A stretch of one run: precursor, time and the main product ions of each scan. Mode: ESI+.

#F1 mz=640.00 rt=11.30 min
x=81.071 y=7
x=83.086 y=3
x=85.029 y=100
x=85.102 y=3
x=86.033 y=4
x=86.097 y=22
x=89.060 y=5
x=91.055 y=20
x=93.071 y=2
x=95.086 y=6
x=104.108 y=37
x=109.102 y=2
x=119.086 y=7
x=125.000 y=6
x=184.074 y=47
x=185.077 y=3

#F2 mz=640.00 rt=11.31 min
x=81.071 y=5
x=83.086 y=3
x=85.029 y=100
x=86.032 y=4
x=86.097 y=13
x=89.060 y=4
x=91.055 y=14
x=95.086 y=4
x=104.107 y=19
x=119.086 y=6
x=125.000 y=3
x=184.073 y=30

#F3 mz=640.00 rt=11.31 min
x=81.071 y=4
x=85.029 y=100
x=86.033 y=4
x=86.097 y=9
x=89.060 y=3
x=91.055 y=11
x=95.086 y=3
x=104.108 y=11
x=119.086 y=4
x=184.074 y=19

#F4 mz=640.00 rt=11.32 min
x=81.071 y=4
x=83.086 y=2
x=85.029 y=100
x=86.033 y=4
x=86.097 y=8
x=89.060 y=2
x=91.055 y=11
x=95.086 y=3
x=104.108 y=7
x=119.086 y=4
x=184.074 y=17

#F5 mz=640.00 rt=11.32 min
x=81.071 y=4
x=85.029 y=100
x=86.033 y=4
x=86.097 y=6
x=89.060 y=2
x=91.055 y=10
x=95.086 y=3
x=104.108 y=6
x=119.086 y=4
x=184.074 y=17

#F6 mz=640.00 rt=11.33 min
x=81.071 y=5
x=85.029 y=100
x=86.032 y=4
x=86.097 y=7
x=89.061 y=3
x=91.055 y=12
x=95.086 y=3
x=104.108 y=6
x=119.086 y=5
x=184.074 y=17

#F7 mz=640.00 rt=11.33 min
x=81.071 y=6
x=85.029 y=100
x=85.102 y=2
x=86.033 y=4
x=86.097 y=10
x=89.060 y=4
x=91.055 y=16
x=95.086 y=5
x=104.108 y=6
x=119.086 y=8
x=125.000 y=2
x=184.074 y=25

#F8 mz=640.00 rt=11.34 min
x=81.071 y=8
x=83.086 y=3
x=85.029 y=100
x=85.102 y=2
x=86.033 y=5
x=86.097 y=12
x=89.060 y=6
x=91.055 y=19
x=93.071 y=2
x=95.086 y=6
x=104.108 y=8
x=109.102 y=2
x=117.070 y=2
x=119.086 y=12
x=125.000 y=3
x=184.074 y=32

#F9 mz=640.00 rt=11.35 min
x=81.071 y=9
x=83.086 y=4
x=85.029 y=100
x=85.102 y=4
x=86.032 y=5
x=86.097 y=15
x=87.045 y=2
x=89.060 y=7
x=91.055 y=29
x=92.058 y=2
x=93.070 y=4
x=95.086 y=7
x=97.102 y=3
x=104.108 y=10
x=107.086 y=2
x=109.102 y=3
x=117.070 y=5
x=119.086 y=15
x=125.000 y=3
x=133.086 y=3
x=149.023 y=3
x=184.074 y=45
x=185.077 y=2

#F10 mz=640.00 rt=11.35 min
x=81.071 y=13
x=83.086 y=5
x=85.029 y=100
x=85.102 y=5
x=86.033 y=4
x=86.097 y=20
x=87.045 y=3
x=89.060 y=10
x=91.055 y=46
x=92.058 y=3
x=93.070 y=4
x=95.049 y=3
x=95.086 y=11
x=97.065 y=3
x=97.102 y=3
x=98.985 y=2
x=104.108 y=14
x=105.070 y=3
x=107.086 y=3
x=109.102 y=5
x=117.070 y=9
x=118.123 y=2
x=119.086 y=20
x=120.089 y=2
x=121.102 y=2
x=125.000 y=4
x=133.086 y=3
x=149.023 y=3
x=184.074 y=58
x=185.077 y=3
x=227.201 y=2
x=309.280 y=2

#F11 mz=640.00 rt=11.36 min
x=81.071 y=17
x=83.086 y=8
x=85.029 y=100
x=85.102 y=5
x=86.033 y=4
x=86.097 y=26
x=87.045 y=2
x=89.060 y=14
x=91.055 y=55
x=92.058 y=5
x=93.071 y=7
x=95.050 y=4
x=95.086 y=14
x=97.065 y=3
x=97.102 y=5
x=98.985 y=4
x=99.045 y=2
x=104.108 y=17
x=105.070 y=4
x=107.086 y=4
x=109.102 y=6
x=117.070 y=16
x=118.123 y=4
x=119.086 y=26
x=120.089 y=3
x=121.101 y=3
x=125.000 y=6
x=133.086 y=5
x=149.024 y=4
x=171.138 y=4
x=184.074 y=77
x=185.077 y=4
x=227.201 y=3
x=283.264 y=2
x=309.279 y=4
x=341.303 y=3

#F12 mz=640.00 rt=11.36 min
x=81.034 y=3
x=81.071 y=20
x=83.086 y=9
x=85.029 y=100
x=85.102 y=6
x=86.032 y=4
x=86.097 y=29
x=87.045 y=4
x=89.060 y=16
x=91.055 y=62
x=92.058 y=5
x=93.070 y=8
x=95.050 y=4
x=95.086 y=16
x=97.065 y=3
x=97.102 y=4
x=98.985 y=4
x=104.108 y=19
x=105.070 y=5
x=107.086 y=3
x=109.102 y=7
x=115.055 y=3
x=117.070 y=17
x=118.123 y=3
x=119.086 y=27
x=121.102 y=3
x=125.000 y=7
x=133.086 y=4
x=135.117 y=3
x=149.023 y=4
x=171.138 y=13
x=184.074 y=80
x=185.078 y=4
x=227.201 y=3
x=309.280 y=5
x=341.305 y=4

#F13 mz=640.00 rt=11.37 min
x=81.071 y=21
x=83.086 y=9
x=85.029 y=97
x=85.102 y=9
x=86.032 y=4
x=86.097 y=26
x=87.045 y=3
x=89.060 y=16
x=91.055 y=72
x=92.058 y=5
x=93.071 y=8
x=95.050 y=6
x=95.086 y=19
x=97.065 y=4
x=97.102 y=7
x=98.985 y=4
x=104.108 y=26
x=105.070 y=5
x=107.086 y=5
x=109.102 y=8
x=117.070 y=18
x=118.123 y=5
x=119.086 y=32
x=120.089 y=3
x=121.101 y=4
x=125.000 y=7
x=133.086 y=6
x=135.117 y=3
x=149.024 y=5
x=171.138 y=30
x=172.141 y=4
x=184.074 y=100
x=185.077 y=5
x=227.201 y=4
x=309.279 y=5
x=341.305 y=4

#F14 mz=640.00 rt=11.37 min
x=81.071 y=24
x=83.086 y=9
x=85.029 y=100
x=85.102 y=7
x=86.032 y=3
x=86.097 y=33
x=89.060 y=17
x=91.055 y=61
x=92.058 y=5
x=93.071 y=8
x=95.050 y=4
x=95.086 y=20
x=97.065 y=3
x=97.102 y=5
x=99.045 y=3
x=101.060 y=5
x=104.108 y=35
x=105.071 y=6
x=107.086 y=6
x=109.102 y=8
x=115.055 y=3
x=117.070 y=16
x=118.123 y=5
x=119.086 y=27
x=121.102 y=3
x=123.117 y=3
x=125.000 y=7
x=133.086 y=4
x=149.024 y=4
x=171.138 y=48
x=172.142 y=6
x=184.074 y=90
x=185.077 y=5
x=309.278 y=5
x=311.294 y=3
x=341.306 y=3

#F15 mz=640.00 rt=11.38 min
x=81.071 y=20
x=83.086 y=8
x=85.029 y=84
x=85.102 y=7
x=86.033 y=4
x=86.097 y=31
x=87.045 y=3
x=89.060 y=12
x=91.055 y=49
x=92.058 y=4
x=93.070 y=7
x=95.050 y=4
x=95.086 y=14
x=97.065 y=3
x=97.102 y=5
x=99.045 y=3
x=101.060 y=3
x=104.108 y=46
x=105.070 y=4
x=107.086 y=5
x=109.102 y=8
x=117.070 y=12
x=118.123 y=4
x=119.086 y=23
x=120.089 y=3
x=121.102 y=3
x=125.000 y=9
x=133.086 y=3
x=135.117 y=3
x=149.023 y=3
x=171.138 y=61
x=172.141 y=6
x=184.074 y=100
x=185.077 y=5
x=309.279 y=4
x=341.307 y=3

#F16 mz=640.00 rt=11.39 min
x=81.071 y=20
x=83.086 y=10
x=85.029 y=90
x=85.102 y=7
x=86.033 y=3
x=86.097 y=40
x=87.045 y=3
x=89.060 y=12
x=91.055 y=53
x=92.058 y=3
x=93.070 y=7
x=95.050 y=3
x=95.086 y=15
x=97.102 y=5
x=98.985 y=3
x=101.060 y=3
x=104.108 y=60
x=105.071 y=4
x=105.111 y=3
x=107.086 y=5
x=109.102 y=8
x=117.071 y=12
x=118.123 y=4
x=119.086 y=17
x=121.102 y=4
x=125.000 y=8
x=133.086 y=4
x=171.138 y=62
x=172.142 y=7
x=184.074 y=100
x=185.077 y=5
x=309.278 y=5
x=341.307 y=4

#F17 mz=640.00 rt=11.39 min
x=81.071 y=16
x=83.086 y=7
x=85.029 y=60
x=85.102 y=5
x=86.032 y=3
x=86.097 y=32
x=87.045 y=2
x=89.060 y=10
x=91.055 y=41
x=92.058 y=4
x=93.070 y=6
x=95.050 y=3
x=95.086 y=13
x=97.065 y=2
x=97.102 y=4
x=98.985 y=3
x=99.044 y=2
x=101.060 y=3
x=104.107 y=56
x=105.070 y=3
x=105.111 y=4
x=107.086 y=4
x=109.102 y=6
x=117.070 y=10
x=118.123 y=3
x=119.086 y=18
x=121.102 y=3
x=125.000 y=9
x=133.086 y=3
x=149.024 y=2
x=171.138 y=55
x=172.141 y=6
x=184.073 y=100
x=185.077 y=5
x=309.279 y=4
x=341.306 y=2

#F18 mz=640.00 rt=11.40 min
x=81.071 y=20
x=83.086 y=8
x=85.029 y=63
x=85.102 y=7
x=86.097 y=49
x=89.060 y=12
x=91.055 y=74
x=92.058 y=2
x=93.070 y=8
x=95.050 y=3
x=95.086 y=15
x=97.102 y=4
x=101.060 y=3
x=104.108 y=67
x=105.070 y=4
x=107.086 y=5
x=109.102 y=9
x=117.070 y=10
x=118.123 y=6
x=119.086 y=20
x=125.000 y=10
x=133.086 y=2
x=149.023 y=3
x=171.138 y=57
x=172.142 y=6
x=184.074 y=100
x=185.077 y=5
x=309.279 y=2

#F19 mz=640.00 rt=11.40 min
x=81.071 y=14
x=83.086 y=6
x=85.029 y=40
x=85.102 y=5
x=86.097 y=31
x=89.060 y=8
x=91.055 y=68
x=92.058 y=5
x=93.070 y=5
x=95.050 y=2
x=95.086 y=12
x=97.065 y=2
x=97.102 y=3
x=98.985 y=2
x=99.044 y=2
x=101.060 y=3
x=104.108 y=55
x=105.070 y=5
x=105.111 y=3
x=107.086 y=3
x=109.102 y=5
x=117.070 y=11
x=118.123 y=2
x=119.086 y=13
x=121.101 y=2
x=125.000 y=9
x=133.086 y=3
x=149.024 y=3
x=171.138 y=39
x=172.141 y=4
x=184.074 y=100
x=185.077 y=5
x=296.331 y=3
x=309.279 y=2
x=341.305 y=3

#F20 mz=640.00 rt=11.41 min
x=81.071 y=17
x=83.086 y=5
x=85.029 y=40
x=85.102 y=6
x=86.097 y=31
x=89.060 y=7
x=91.055 y=100
x=92.058 y=7
x=93.070 y=7
x=95.086 y=13
x=97.065 y=2
x=97.102 y=4
x=104.108 y=47
x=105.070 y=4
x=109.102 y=4
x=117.070 y=13
x=119.086 y=15
x=125.000 y=6
x=171.138 y=24
x=184.074 y=71
x=185.077 y=4
x=296.334 y=3

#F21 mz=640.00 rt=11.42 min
x=81.071 y=13
x=83.086 y=5
x=85.029 y=31
x=85.102 y=4
x=86.097 y=22
x=89.060 y=7
x=91.055 y=100
x=92.058 y=8
x=93.070 y=5
x=95.086 y=11
x=97.065 y=2
x=97.102 y=4
x=98.985 y=2
x=104.108 y=33
x=105.070 y=4
x=107.086 y=3
x=109.102 y=5
x=117.070 y=13
x=118.123 y=2
x=119.086 y=14
x=121.102 y=2
x=125.000 y=5
x=133.086 y=3
x=149.024 y=3
x=171.138 y=15
x=184.074 y=83
x=185.077 y=5
x=223.064 y=5
x=225.043 y=5
x=285.010 y=7
x=296.331 y=8
x=299.062 y=3
x=309.279 y=5
x=341.305 y=3
x=355.071 y=3
x=388.394 y=2

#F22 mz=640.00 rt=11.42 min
x=81.071 y=10
x=83.086 y=5
x=85.029 y=28
x=85.102 y=4
x=86.097 y=16
x=89.060 y=7
x=91.055 y=100
x=92.058 y=8
x=93.071 y=3
x=95.050 y=2
x=95.086 y=11
x=104.108 y=16
x=105.070 y=4
x=109.101 y=6
x=117.070 y=8
x=119.086 y=8
x=171.138 y=4
x=184.074 y=38
x=223.063 y=7
x=225.042 y=6
x=285.009 y=8
x=296.330 y=4
x=299.061 y=4
x=341.306 y=3

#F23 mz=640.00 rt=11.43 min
x=81.071 y=10
x=83.086 y=5
x=85.029 y=24
x=85.102 y=4
x=86.097 y=14
x=89.060 y=7
x=91.055 y=100
x=92.058 y=8
x=93.070 y=4
x=95.086 y=9
x=97.102 y=3
x=104.108 y=14
x=105.070 y=4
x=109.102 y=3
x=117.070 y=8
x=119.086 y=11
x=125.000 y=4
x=133.086 y=3
x=184.074 y=61
x=185.077 y=3
x=223.064 y=19
x=224.064 y=4
x=225.043 y=17
x=226.044 y=3
x=281.051 y=4
x=285.010 y=23
x=286.010 y=5
x=287.007 y=4
x=296.331 y=9
x=299.062 y=15
x=300.062 y=4
x=309.279 y=3
x=341.306 y=3
x=355.070 y=14
x=356.071 y=5
x=357.067 y=3

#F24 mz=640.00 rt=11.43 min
x=81.071 y=11
x=83.086 y=4
x=85.029 y=24
x=85.102 y=4
x=86.097 y=15
x=89.060 y=6
x=91.055 y=100
x=92.058 y=11
x=93.070 y=4
x=95.086 y=9
x=97.102 y=2
x=104.107 y=8
x=105.070 y=4
x=117.070 y=4
x=119.086 y=9
x=133.086 y=2
x=184.074 y=33
x=223.064 y=14
x=224.064 y=3
x=225.043 y=14
x=226.044 y=3
x=281.050 y=3
x=285.010 y=16
x=286.009 y=4
x=296.332 y=6
x=299.062 y=11
x=300.061 y=4
x=355.071 y=9
x=356.069 y=4

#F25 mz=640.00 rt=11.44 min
x=81.071 y=12
x=83.086 y=4
x=85.029 y=21
x=85.102 y=4
x=86.097 y=11
x=89.060 y=7
x=91.055 y=100
x=92.058 y=9
x=93.070 y=4
x=95.086 y=9
x=97.102 y=3
x=104.108 y=7
x=105.070 y=4
x=109.102 y=4
x=117.070 y=5
x=118.123 y=3
x=119.086 y=12
x=184.074 y=45
x=185.077 y=3
x=223.064 y=21
x=224.065 y=4
x=225.043 y=20
x=226.043 y=4
x=268.977 y=3
x=281.051 y=4
x=285.010 y=26
x=286.010 y=6
x=287.007 y=5
x=296.331 y=8
x=299.062 y=16
x=300.063 y=6
x=301.058 y=3
x=341.306 y=3
x=355.070 y=15
x=356.071 y=5
x=357.069 y=3

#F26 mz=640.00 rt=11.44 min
x=81.071 y=13
x=83.086 y=5
x=85.029 y=23
x=85.102 y=3
x=86.097 y=13
x=89.060 y=6
x=91.055 y=100
x=92.058 y=8
x=93.070 y=4
x=95.049 y=3
x=95.086 y=11
x=97.101 y=3
x=104.108 y=5
x=105.071 y=4
x=107.086 y=3
x=109.101 y=3
x=117.070 y=4
x=118.123 y=3
x=119.086 y=9
x=184.074 y=43
x=185.077 y=3
x=223.064 y=14
x=224.066 y=3
x=225.043 y=15
x=226.044 y=3
x=281.054 y=2
x=285.010 y=22
x=286.010 y=4
x=287.008 y=3
x=296.331 y=7
x=299.062 y=11
x=300.064 y=3
x=341.305 y=2
x=355.071 y=10
x=356.073 y=4
x=357.070 y=2

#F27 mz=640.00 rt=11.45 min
x=81.071 y=13
x=83.086 y=5
x=85.029 y=22
x=85.102 y=4
x=86.097 y=11
x=89.060 y=8
x=91.055 y=100
x=92.058 y=8
x=93.071 y=5
x=95.086 y=9
x=97.102 y=3
x=104.108 y=5
x=105.070 y=4
x=107.086 y=3
x=109.102 y=4
x=117.070 y=3
x=118.123 y=3
x=119.086 y=11
x=121.102 y=3
x=133.086 y=2
x=149.024 y=2
x=184.074 y=47
x=185.078 y=2
x=223.064 y=11
x=224.064 y=3
x=225.043 y=11
x=281.052 y=3
x=285.010 y=14
x=286.011 y=3
x=287.008 y=3
x=296.331 y=6
x=299.062 y=10
x=300.063 y=3
x=309.278 y=3
x=355.071 y=8
x=356.072 y=4

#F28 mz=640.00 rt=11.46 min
x=81.071 y=14
x=83.086 y=4
x=85.029 y=23
x=85.102 y=4
x=86.097 y=14
x=89.060 y=7
x=91.055 y=100
x=92.058 y=7
x=93.070 y=6
x=95.050 y=3
x=95.086 y=10
x=97.102 y=3
x=98.985 y=2
x=104.107 y=6
x=105.070 y=5
x=107.086 y=3
x=109.102 y=4
x=117.070 y=2
x=118.123 y=2
x=119.086 y=12
x=121.102 y=2
x=125.000 y=2
x=133.101 y=2
x=184.074 y=46
x=185.077 y=2
x=223.064 y=6
x=225.042 y=7
x=285.010 y=8
x=286.010 y=2
x=296.331 y=4
x=299.060 y=4
x=355.071 y=5

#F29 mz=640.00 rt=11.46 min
x=81.071 y=16
x=83.086 y=6
x=85.029 y=23
x=85.102 y=5
x=86.097 y=12
x=89.060 y=7
x=91.055 y=100
x=92.058 y=7
x=93.071 y=6
x=95.050 y=2
x=95.086 y=12
x=97.065 y=3
x=97.102 y=4
x=104.108 y=5
x=105.070 y=6
x=107.086 y=3
x=109.102 y=4
x=117.070 y=3
x=118.123 y=2
x=119.086 y=12
x=121.102 y=3
x=125.000 y=2
x=133.086 y=3
x=149.024 y=3
x=184.074 y=55
x=185.077 y=3
x=223.063 y=3
x=225.043 y=3
x=285.010 y=4
x=296.331 y=7
x=299.062 y=3
x=309.279 y=3
x=341.305 y=2
x=355.071 y=2

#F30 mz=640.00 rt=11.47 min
x=81.071 y=16
x=83.050 y=2
x=83.086 y=7
x=85.029 y=26
x=85.102 y=6
x=86.097 y=16
x=89.060 y=8
x=91.055 y=100
x=92.058 y=8
x=93.070 y=6
x=95.050 y=3
x=95.086 y=13
x=97.065 y=3
x=97.102 y=3
x=98.985 y=2
x=104.108 y=5
x=105.070 y=5
x=107.086 y=3
x=109.102 y=5
x=117.071 y=2
x=118.123 y=3
x=119.086 y=14
x=121.102 y=2
x=133.086 y=3
x=149.024 y=2
x=184.074 y=60
x=185.077 y=3
x=285.010 y=2
x=296.332 y=6
x=388.394 y=2

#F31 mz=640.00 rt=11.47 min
x=81.071 y=23
x=83.086 y=9
x=85.029 y=22
x=85.102 y=9
x=86.097 y=15
x=87.045 y=2
x=89.060 y=9
x=91.055 y=100
x=92.058 y=7
x=93.070 y=6
x=95.049 y=3
x=95.086 y=20
x=97.065 y=3
x=97.102 y=5
x=104.107 y=5
x=105.071 y=4
x=107.086 y=4
x=109.102 y=6
x=117.070 y=3
x=118.123 y=3
x=119.086 y=14
x=121.102 y=3
x=133.087 y=2
x=149.023 y=3
x=184.074 y=63
x=185.078 y=3
x=296.332 y=4
x=341.307 y=2

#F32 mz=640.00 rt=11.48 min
x=81.071 y=30
x=83.050 y=2
x=83.086 y=13
x=85.029 y=23
x=85.102 y=13
x=86.097 y=19
x=87.045 y=2
x=89.060 y=10
x=91.055 y=100
x=92.058 y=7
x=93.070 y=6
x=95.050 y=3
x=95.086 y=28
x=97.065 y=4
x=97.102 y=6
x=98.985 y=2
x=104.108 y=6
x=105.070 y=4
x=107.086 y=4
x=109.102 y=9
x=117.070 y=3
x=118.123 y=4
x=119.086 y=15
x=121.102 y=3
x=123.117 y=2
x=125.000 y=3
x=133.086 y=3
x=149.024 y=4
x=184.074 y=71
x=185.077 y=4
x=256.264 y=2
x=296.332 y=6
x=313.274 y=2

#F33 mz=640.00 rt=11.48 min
x=81.034 y=2
x=81.071 y=39
x=82.074 y=3
x=83.050 y=2
x=83.086 y=15
x=85.029 y=23
x=85.102 y=17
x=86.097 y=19
x=89.060 y=10
x=91.055 y=100
x=92.058 y=8
x=93.070 y=9
x=95.050 y=4
x=95.086 y=39
x=96.089 y=2
x=97.065 y=3
x=97.102 y=7
x=98.985 y=2
x=104.107 y=7
x=105.070 y=4
x=107.086 y=4
x=109.102 y=13
x=117.071 y=3
x=118.123 y=4
x=119.086 y=17
x=121.102 y=4
x=123.117 y=4
x=125.000 y=3
x=133.086 y=3
x=135.117 y=2
x=149.023 y=5
x=184.073 y=84
x=185.077 y=5
x=296.332 y=5
x=313.273 y=4
x=341.305 y=3

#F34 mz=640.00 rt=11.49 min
x=81.071 y=44
x=82.074 y=3
x=83.050 y=3
x=83.086 y=18
x=85.029 y=24
x=85.102 y=19
x=86.097 y=19
x=87.045 y=3
x=89.060 y=11
x=91.055 y=100
x=92.058 y=8
x=93.071 y=9
x=95.050 y=4
x=95.086 y=45
x=96.089 y=3
x=97.065 y=2
x=97.102 y=8
x=98.985 y=2
x=104.108 y=6
x=105.070 y=5
x=107.086 y=4
x=109.102 y=14
x=117.070 y=3
x=118.123 y=5
x=119.086 y=16
x=121.102 y=3
x=123.117 y=4
x=125.000 y=3
x=133.086 y=3
x=149.023 y=4
x=184.074 y=77
x=185.077 y=4
x=296.331 y=4
x=313.273 y=5

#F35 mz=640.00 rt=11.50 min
x=81.071 y=56
x=82.074 y=3
x=83.050 y=3
x=83.086 y=22
x=85.029 y=25
x=85.066 y=3
x=85.102 y=26
x=86.097 y=19
x=89.061 y=12
x=91.055 y=100
x=92.058 y=7
x=93.071 y=8
x=95.050 y=3
x=95.086 y=55
x=96.089 y=4
x=97.065 y=3
x=97.102 y=10
x=98.985 y=3
x=104.108 y=10
x=105.070 y=4
x=107.086 y=4
x=109.102 y=18
x=117.070 y=4
x=118.123 y=6
x=119.086 y=20
x=121.102 y=4
x=123.117 y=4
x=125.000 y=3
x=133.086 y=3
x=149.023 y=6
x=184.074 y=92
x=185.077 y=6
x=239.237 y=3
x=296.331 y=4
x=313.274 y=8
x=341.307 y=3

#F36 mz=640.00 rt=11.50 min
x=81.071 y=71
x=82.074 y=4
x=83.086 y=31
x=85.029 y=23
x=85.065 y=3
x=85.102 y=38
x=86.097 y=26
x=87.045 y=3
x=89.060 y=11
x=91.055 y=100
x=92.058 y=7
x=93.070 y=10
x=95.050 y=3
x=95.086 y=80
x=96.089 y=6
x=97.065 y=4
x=97.102 y=15
x=98.985 y=3
x=99.045 y=3
x=104.108 y=15
x=107.086 y=6
x=109.102 y=25
x=111.117 y=3
x=117.070 y=4
x=117.091 y=3
x=118.123 y=7
x=119.086 y=18
x=121.102 y=4
x=123.117 y=6
x=125.000 y=4
x=149.023 y=5
x=184.074 y=100
x=185.077 y=4
x=239.237 y=4
x=296.331 y=4
x=313.274 y=10

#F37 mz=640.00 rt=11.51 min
x=81.071 y=82
x=82.074 y=4
x=83.050 y=3
x=83.086 y=36
x=84.090 y=3
x=85.029 y=19
x=85.102 y=47
x=86.097 y=26
x=86.105 y=4
x=87.045 y=3
x=89.060 y=11
x=91.055 y=71
x=92.058 y=6
x=93.070 y=11
x=95.049 y=3
x=95.086 y=96
x=96.089 y=6
x=97.065 y=5
x=97.102 y=13
x=104.108 y=18
x=105.070 y=4
x=107.086 y=4
x=109.102 y=28
x=117.070 y=3
x=118.123 y=5
x=119.086 y=14
x=121.102 y=3
x=123.117 y=6
x=125.000 y=4
x=149.023 y=5
x=184.074 y=100
x=185.077 y=5
x=239.237 y=5
x=296.330 y=4
x=313.274 y=14
x=314.275 y=4

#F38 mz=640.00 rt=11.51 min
x=81.071 y=95
x=82.074 y=6
x=83.086 y=40
x=84.090 y=3
x=85.029 y=18
x=85.066 y=4
x=85.102 y=49
x=86.097 y=25
x=89.060 y=11
x=91.055 y=58
x=92.058 y=4
x=93.071 y=8
x=95.050 y=4
x=95.086 y=100
x=96.089 y=8
x=97.065 y=3
x=97.102 y=16
x=104.108 y=22
x=105.070 y=3
x=107.086 y=3
x=109.102 y=30
x=110.105 y=3
x=111.117 y=3
x=118.123 y=4
x=119.086 y=13
x=121.102 y=3
x=123.117 y=7
x=125.000 y=6
x=149.024 y=3
x=184.074 y=95
x=185.077 y=6
x=239.237 y=7
x=257.247 y=2
x=296.331 y=3
x=313.274 y=11
x=314.277 y=3

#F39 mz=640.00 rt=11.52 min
x=81.071 y=100
x=82.074 y=6
x=83.086 y=40
x=85.029 y=12
x=85.102 y=54
x=86.097 y=23
x=86.105 y=3
x=89.060 y=11
x=91.055 y=54
x=92.058 y=4
x=93.071 y=11
x=95.086 y=100
x=96.089 y=8
x=97.102 y=14
x=104.108 y=26
x=105.070 y=3
x=107.086 y=4
x=109.102 y=29
x=118.123 y=3
x=119.086 y=12
x=121.102 y=4
x=123.117 y=7
x=125.000 y=4
x=149.024 y=3
x=184.074 y=74
x=185.077 y=3
x=239.237 y=5
x=313.275 y=13
x=314.278 y=3

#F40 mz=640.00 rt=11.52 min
x=81.071 y=92
x=82.074 y=5
x=83.050 y=2
x=83.086 y=36
x=84.090 y=3
x=85.029 y=12
x=85.065 y=4
x=85.102 y=53
x=86.097 y=24
x=86.105 y=3
x=89.061 y=9
x=91.055 y=43
x=92.058 y=3
x=93.071 y=10
x=95.050 y=4
x=95.086 y=100
x=96.089 y=8
x=97.065 y=3
x=97.102 y=18
x=103.076 y=2
x=104.108 y=22
x=105.071 y=3
x=107.086 y=4
x=109.102 y=31
x=110.105 y=2
x=117.070 y=3
x=118.123 y=3
x=119.086 y=11
x=123.117 y=8
x=125.000 y=5
x=149.024 y=3
x=184.074 y=85
x=185.077 y=5
x=239.237 y=6
x=313.274 y=19
x=314.278 y=3

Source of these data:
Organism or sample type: Ovis aries
MS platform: SYNAPT G2 HDMS (Waters)
Method: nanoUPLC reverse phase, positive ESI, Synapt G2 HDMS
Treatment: nandrolone weekly starting at tendon repair (6 weeks)
Material: infraspinatus muscle
Dataset: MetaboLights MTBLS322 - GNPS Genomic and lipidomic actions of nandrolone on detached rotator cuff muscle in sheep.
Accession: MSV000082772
